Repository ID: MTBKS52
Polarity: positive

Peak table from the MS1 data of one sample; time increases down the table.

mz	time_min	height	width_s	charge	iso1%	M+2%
579.584	15.70	1.8e1	8	-	-	-
137.969	15.70	1.7e1	7	-	-	-
601.564	15.70	1.5e1	4	-	-	-
156.996	15.70	1.1e1	4	-	-	-
502.435	15.70	7.1e0	6	-	-	-
551.542	15.71	1.8e1	4	-	-	-
183.968	15.71	1.4e1	6	-	-	-
537.530	15.71	1.3e1	3	-	-	-
240.898	15.71	9.1e0	7	-	-	-
527.449	15.71	9.1e0	6	-	-	-
841.530	15.72	3.3e1	3	-	-	-
553.559	15.72	2.2e1	3	-	-	-
716.710	15.72	1.4e1	4	-	-	-
596.615	15.73	3.2e1	18	-	-	-
638.654	15.73	3.2e1	3	-	-	-
678.688	15.73	2.4e1	5	-	-	-
605.593	15.73	1.0e1	5	-	-	-
620.617	15.74	3.4e1	9	-	-	-
115.968	15.74	2.5e1	8	-	-	-
678.706	15.74	1.7e1	7	-	-	-
112.117	15.74	7.1e0	6	-	-	-
591.573	15.75	2.4e1	3	-	-	-
142.994	15.75	2.4e1	10	-	-	-
649.657	15.75	1.6e1	3	-	-	-
493.458	15.75	1.0e1	3	-	-	-
273.256	15.75	7.1e0	5	-	-	-
406.339	15.75	3.6e1	13	-	-	-
284.912	15.75	3.5e1	5	-	-	-
622.634	15.75	2.9e1	4	-	-	-
927.253	15.75	2.3e1	19	-	-	-
636.645	15.76	3.1e1	15	-	-	-
522.511	15.76	2.6e1	3	-	-	-
644.600	15.76	2.1e1	8	-	-	-
100.962	15.76	1.4e1	3	-	-	-
579.574	15.77	3.1e1	8	-	-	-
660.641	15.77	2.7e1	5	-	-	-
621.640	15.77	1.6e1	8	-	-	-
331.206	15.77	4.1e0	5	-	-	-
608.625	15.78	3.3e1	9	-	-	-
397.209	15.78	3.3e1	4	-	-	-
